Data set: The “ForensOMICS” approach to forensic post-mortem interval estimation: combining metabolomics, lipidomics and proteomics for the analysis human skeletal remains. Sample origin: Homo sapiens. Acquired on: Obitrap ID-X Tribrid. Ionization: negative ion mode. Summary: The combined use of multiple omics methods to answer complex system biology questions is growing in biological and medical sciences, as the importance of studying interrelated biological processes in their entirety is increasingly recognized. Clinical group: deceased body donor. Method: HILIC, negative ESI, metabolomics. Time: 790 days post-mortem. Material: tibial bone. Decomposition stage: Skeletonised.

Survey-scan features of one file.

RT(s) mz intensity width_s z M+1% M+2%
6 377.300 2.1e4 8 - - -
8 782.768 2.3e4 4 - - -
14 512.876 2.4e4 22 - - -
24 377.300 2.2e4 14 - - -
27 649.371 2.2e4 49 - - -
28 678.813 2.2e4 9 - - -
38 388.160 2.3e4 8 - - -
46 763.574 2.1e4 37 - - -
56 782.768 2.3e4 12 - - -
64 776.815 2.1e4 8 - - -
67 731.439 2.3e4 9 - - -
73 714.842 2.3e4 29 - - -
81 447.254 2.4e4 10 - - -
85 397.087 3.6e4 10 - - -
85 489.285 2.3e4 14 - - -
85 697.408 2.2e4 13 - - -
85 354.029 3.2e4 8 - - -
86 683.420 2.7e4 10 - - -
86 477.156 2.5e4 11 - - -
87 625.448 4.4e4 8 - - -
87 772.483 2.7e4 6 - - -
87 367.086 2.7e4 8 - - -
87 469.127 3.7e4 9 - - -
88 421.278 6.2e4 6 - - -
88 527.288 5.9e4 7 1 34 -
88 730.436 4.7e4 7 1 62 -
88 641.374 3.7e4 8 1 54 32
88 688.390 2.5e4 5 1 55 -
88 626.451 2.4e4 7 - - -
88 498.304 2.4e4 5 - - -
89 511.174 1.1e5 7 1 34 -
89 405.302 1.1e5 7 1 25 -
89 569.334 1.0e5 7 1 43 -
89 451.308 6.4e4 8 - - -
89 763.574 5.0e4 6 1 47 -
89 536.197 4.4e4 5 - - -
89 805.621 4.2e4 7 1 47 26
89 422.111 4.1e4 7 - - -
89 572.342 3.8e4 5 1 31 -
89 422.300 3.7e4 7 - - -
89 463.325 2.9e4 8 - - -
89 494.358 2.9e4 11 - - -
89 366.086 2.9e4 10 - - -
89 494.151 2.6e4 8 1 47 -
89 625.259 2.4e4 7 - - -
89 465.168 2.2e4 8 - - -
89 359.261 2.2e4 8 - - -
89 391.251 2.1e4 5 - - -
90 600.373 4.5e4 7 1 51 -
90 375.256 4.1e4 7 1 31 101
90 439.352 2.3e4 7 - - -
90 420.321 6.2e4 8 1 17 -
91 438.287 7.0e4 12 - - -
91 561.302 6.4e4 8 1 32 -
91 1085.497 2.8e4 4 - - -
91 944.968 2.1e4 5 - - -
91 415.227 6.0e4 4 - - -
91 633.341 5.7e4 8 - - -
91 608.321 3.1e4 3 - - -
91 528.165 2.8e4 4 - - -
91 1023.986 2.6e4 3 - - -
92 676.390 2.9e4 4 - - -
93 534.282 5.8e4 10 - - -
93 1055.986 3.8e4 3 - - -
93 409.289 3.2e4 5 - - -
93 417.225 3.0e4 4 - - -
93 607.324 2.8e4 4 - - -
93 1028.476 2.7e4 5 - - -
93 473.253 8.6e4 5 - - -
93 447.256 8.2e4 6 - - -
93 1069.493 7.3e4 5 1 49 -
93 483.326 7.2e4 7 - - -
93 370.075 7.1e4 5 - - -
93 399.187 2.3e4 3 - - -
93 798.424 2.1e4 3 - - -
94 1167.551 5.8e4 3 - - -
94 527.190 4.1e4 3 - - -
94 513.081 4.0e4 4 - - -
94 1096.509 3.4e4 5 - - -
94 759.521 2.8e4 5 - - -
94 812.397 2.8e4 4 - - -
94 914.431 2.8e4 4 - - -
94 432.992 2.3e4 4 - - -
94 1012.479 5.3e4 5 - - -
94 1054.492 5.2e4 4 - - -
94 407.167 4.6e4 4 - - -
94 366.093 3.7e4 4 - - -
95 386.968 1.1e5 6 - - -
95 517.240 1.0e5 5 - - -
95 648.369 8.5e4 7 - - -
95 1039.482 7.9e4 5 - - -
95 364.966 7.9e4 5 - - -
95 487.305 6.2e4 5 - - -
95 1129.540 5.9e4 5 - - -
95 595.277 5.0e4 4 - - -
95 359.091 4.5e4 5 - - -
95 579.161 3.8e4 5 - - -
95 470.224 3.6e4 3 - - -
95 559.306 3.4e4 5 - - -
95 441.279 3.3e4 5 - - -
95 1160.531 3.3e4 5 - - -
95 650.367 3.3e4 7 - - -
95 489.265 3.3e4 5 - - -
95 567.275 3.2e4 2 - - -
95 728.387 3.0e4 4 - - -
95 784.362 8.0e4 6 - - -
95 439.282 7.3e4 7 - - -
95 1001.467 6.2e4 4 - - -
95 420.990 6.1e4 7 - - -
95 982.461 6.0e4 3 - - -
95 1041.497 6.0e4 5 - - -
95 827.377 5.3e4 4 - - -
95 950.455 4.8e4 4 - - -
95 933.438 4.8e4 5 - - -
95 473.290 4.3e4 5 - - -
96 539.136 1.0e5 2 - - -
96 612.334 5.7e4 8 - - -
96 370.993 4.2e4 3 - - -
96 730.328 3.9e4 3 - - -
96 996.476 3.9e4 4 - - -
97 411.268 9.0e4 8 - - -
97 740.356 7.8e4 4 - - -
97 388.160 7.3e4 4 - - -
97 777.393 6.9e4 4 - - -
97 645.276 6.1e4 4 - - -
97 904.451 6.1e4 6 - - -
97 875.424 5.1e4 6 - - -
97 855.403 4.8e4 5 - - -
97 645.245 1.1e5 5 - - -
97 544.310 1.0e5 6 - - -
97 681.319 9.3e4 5 - - -
97 764.355 8.0e4 6 - - -
97 555.313 7.6e4 8 - - -
97 881.414 7.4e4 4 - - -
97 493.336 6.0e4 4 - - -
97 831.401 5.4e4 6 - - -
97 465.323 5.0e4 2 - - -
97 849.408 5.0e4 5 - - -
97 756.316 4.9e4 4 - - -
98 553.223 1.1e5 5 - - -
98 606.323 1.0e5 11 - - -
98 677.325 9.9e4 8 - - -
98 710.346 9.7e4 3 - - -
98 736.362 9.2e4 7 - - -
98 560.223 8.7e4 2 - - -
98 742.371 8.1e4 6 - - -
98 754.372 8.1e4 6 - - -
98 669.319 7.9e4 4 - - -
98 420.164 7.7e4 3 - - -
98 463.206 7.6e4 3 - - -
98 882.420 7.4e4 6 - - -
98 851.424 7.2e4 3 - - -
98 722.346 7.2e4 6 - - -
98 462.174 7.0e4 2 - - -
98 833.417 6.7e4 4 - - -
98 771.366 6.4e4 9 - - -
98 823.392 6.2e4 3 - - -
98 825.408 6.2e4 6 - - -
98 455.100 6.2e4 5 - - -
98 629.325 6.0e4 7 - - -
98 606.288 5.9e4 6 - - -
98 582.252 5.8e4 6 - - -
98 617.152 5.7e4 4 - - -
98 548.256 5.6e4 4 - - -
98 713.314 5.5e4 3 - - -
98 807.399 5.5e4 6 - - -
98 697.313 4.6e4 5 - - -
98 805.387 4.6e4 4 - - -
98 584.266 1.0e5 4 - - -
98 695.335 9.9e4 5 - - -
98 610.282 9.7e4 6 - - -
98 482.185 9.6e4 3 - - -
98 524.248 9.2e4 6 - - -
98 555.239 8.5e4 6 - - -
98 475.205 8.5e4 2 - - -
98 651.309 8.3e4 8 - - -
98 679.341 8.3e4 8 - - -
98 481.204 8.2e4 8 - - -
98 738.379 8.1e4 8 - - -
98 507.217 8.0e4 6 - - -
98 609.258 7.8e4 4 - - -
98 448.158 7.7e4 4 - - -
98 861.408 7.6e4 5 - - -
98 662.105 7.1e4 4 - - -
98 655.304 6.4e4 5 - - -
98 720.367 6.3e4 9 - - -
98 786.378 5.1e4 5 - - -
98 416.282 5.0e4 4 - - -
98 656.301 4.9e4 4 - - -
98 738.341 4.8e4 4 - - -
98 793.384 4.3e4 3 - - -
99 564.276 1.1e5 7 - - -
99 473.235 1.0e5 6 - - -
99 639.309 1.0e5 6 - - -
99 428.177 1.0e5 6 - - -
99 625.295 9.8e4 7 - - -
99 484.202 9.6e4 5 - - -
99 566.256 9.5e4 5 - - -
99 542.258 9.4e4 3 - - -
99 637.293 8.7e4 5 - - -
